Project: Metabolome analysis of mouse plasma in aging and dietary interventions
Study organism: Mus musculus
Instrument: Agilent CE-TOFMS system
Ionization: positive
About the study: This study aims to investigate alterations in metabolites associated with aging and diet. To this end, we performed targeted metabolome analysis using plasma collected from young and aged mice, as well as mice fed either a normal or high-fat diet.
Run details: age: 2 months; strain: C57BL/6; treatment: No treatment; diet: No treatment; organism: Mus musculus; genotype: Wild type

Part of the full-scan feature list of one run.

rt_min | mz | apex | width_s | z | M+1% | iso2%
5.90 | 183.211 | 2.5e3 | 25 | - | - | -
5.91 | 65.944 | 9.6e3 | 7 | - | - | -
5.91 | 65.967 | 9.1e3 | 6 | - | - | -
5.91 | 66.535 | 5.0e3 | 5 | - | - | -
5.91 | 64.980 | 2.7e3 | 9 | - | - | -
5.92 | 182.032 | 3.0e3 | 65 | - | - | -
5.92 | 83.149 | 2.5e3 | 9 | - | - | -
5.93 | 65.818 | 1.3e4 | 9 | - | - | -
5.93 | 487.358 | 2.6e3 | 9 | - | - | -
5.93 | 201.111 | 2.4e3 | 15 | - | - | -
5.94 | 164.984 | 2.5e3 | 10 | - | - | -
5.95 | 116.996 | 4.6e3 | 15 | - | - | -
5.97 | 67.021 | 3.1e3 | 12 | - | - | -
5.97 | 101.013 | 2.6e3 | 3 | - | - | -
5.98 | 67.026 | 3.2e3 | 5 | - | - | -
5.99 | 487.365 | 2.8e3 | 9 | - | - | -
6.00 | 66.160 | 1.3e4 | 7 | - | - | -
6.00 | 107.072 | 3.5e3 | 27 | - | - | -
6.00 | 116.986 | 3.2e3 | 3 | - | - | -
6.03 | 55.037 | 9.6e3 | 7 | - | - | -
6.03 | 66.019 | 8.6e3 | 7 | - | - | -
6.04 | 93.050 | 4.4e3 | 7 | - | - | -
6.04 | 125.039 | 2.9e3 | 137 | - | - | -
6.07 | 66.549 | 4.7e3 | 8 | - | - | -
6.07 | 101.009 | 2.6e3 | 9 | - | - | -
6.08 | 355.280 | 6.0e3 | 15 | - | - | -
6.09 | 116.996 | 4.3e3 | 10 | - | - | -
6.09 | 297.245 | 2.4e3 | 20 | - | - | -
6.10 | 68.076 | 2.6e3 | 9 | - | - | -
6.10 | 100.076 | 2.5e3 | 177 | - | - | -
6.11 | 64.018 | 2.4e3 | 48 | - | - | -
6.11 | 183.210 | 2.3e3 | 9 | - | - | -
6.12 | 385.290 | 2.8e3 | 7 | - | - | -
6.13 | 64.984 | 2.6e3 | 6 | - | - | -
6.13 | 101.012 | 2.4e3 | 3 | - | - | -
6.14 | 97.202 | 2.3e3 | 7 | - | - | -
6.17 | 93.050 | 4.6e3 | 5 | - | - | -
6.17 | 66.672 | 3.8e3 | 4 | - | - | -
6.17 | 67.021 | 3.1e3 | 6 | - | - | -
6.17 | 201.112 | 2.3e3 | 14 | - | - | -
6.18 | 66.160 | 1.2e4 | 3 | - | - | -
6.18 | 87.080 | 2.4e3 | 23 | - | - | -
6.22 | 56.974 | 1.2e4 | 5 | - | - | -
6.22 | 659.991 | 1.1e4 | 9 | 1 | 15 | -
6.22 | 290.851 | 1.1e4 | 3 | - | - | -
6.22 | 106.949 | 1.0e4 | 5 | - | - | -
6.22 | 441.189 | 9.7e3 | 8 | - | - | -
6.22 | 327.229 | 8.7e3 | 7 | 1 | 21 | -
6.22 | 70.991 | 7.6e3 | 6 | - | - | -
6.22 | 371.261 | 6.6e3 | 7 | - | - | -
6.22 | 415.282 | 6.2e3 | 7 | 1 | 20 | -
6.22 | 79.990 | 4.9e3 | 5 | - | - | -
6.22 | 190.911 | 4.7e3 | 6 | - | - | -
6.22 | 283.205 | 4.5e3 | 7 | - | - | -
6.22 | 385.277 | 4.4e3 | 8 | - | - | -
6.22 | 503.337 | 3.5e3 | 7 | 1 | 30 | -
6.22 | 297.226 | 3.1e3 | 6 | - | - | -
6.22 | 517.352 | 2.3e3 | 7 | - | - | -
6.23 | 124.923 | 6.3e3 | 5 | - | - | -
6.23 | 459.312 | 4.3e3 | 7 | 1 | 39 | -
6.23 | 429.305 | 4.0e3 | 11 | 1 | 28 | -
6.23 | 132.992 | 3.5e3 | 7 | - | - | -
6.23 | 239.071 | 2.8e3 | 7 | - | - | -
6.23 | 208.886 | 2.4e3 | 5 | - | - | -
6.23 | 138.032 | 2.3e3 | 10 | - | - | -
6.24 | 473.328 | 2.9e3 | 7 | - | - | -
6.24 | 547.357 | 2.6e3 | 5 | 1 | 31 | -
6.25 | 269.191 | 3.3e3 | 5 | - | - | -
6.27 | 65.865 | 9.6e3 | 4 | - | - | -
6.31 | 116.991 | 3.7e3 | 7 | - | - | -
6.31 | 66.804 | 3.6e3 | 7 | - | - | -
6.33 | 84.962 | 2.3e3 | 4 | - | - | -
6.34 | 66.568 | 4.8e3 | 4 | - | - | -
6.35 | 66.160 | 1.3e4 | 9 | - | - | -
6.37 | 66.029 | 8.5e3 | 8 | - | - | -
6.37 | 116.986 | 3.9e3 | 7 | - | - | -
6.38 | 68.998 | 5.2e3 | 19 | - | - | -
6.38 | 67.162 | 3.6e3 | 5 | - | - | -
6.38 | 316.286 | 3.0e3 | 92 | - | - | -
6.38 | 117.010 | 2.5e3 | 4 | - | - | -
6.38 | 267.228 | 2.3e3 | 6 | - | - | -
6.39 | 297.237 | 2.4e3 | 6 | 1 | 33 | -
6.39 | 183.211 | 2.2e3 | 15 | - | - | -
6.41 | 162.995 | 3.6e3 | 19 | - | - | -
6.41 | 83.149 | 2.6e3 | 18 | - | - | -
6.43 | 66.747 | 3.8e3 | 4 | - | - | -
6.43 | 251.073 | 2.8e3 | 57 | - | - | -
6.43 | 164.984 | 2.4e3 | 6 | - | - | -
6.43 | 201.112 | 2.3e3 | 8 | - | - | -
6.44 | 297.245 | 2.6e3 | 11 | - | - | -
6.44 | 487.358 | 2.4e3 | 13 | - | - | -
6.45 | 68.018 | 3.9e3 | 35 | - | - | -
6.45 | 51.106 | 2.3e3 | 51 | - | - | -
6.47 | 165.014 | 2.7e3 | 6 | - | - | -
6.48 | 93.053 | 4.9e3 | 4 | - | - | -
6.49 | 385.290 | 2.6e3 | 31 | - | - | -
6.50 | 93.088 | 4.7e3 | 4 | - | - | -
6.51 | 68.071 | 2.5e3 | 14 | - | - | -
6.53 | 55.037 | 1.0e4 | 37 | - | - | -
6.53 | 67.011 | 3.2e3 | 6 | - | - | -
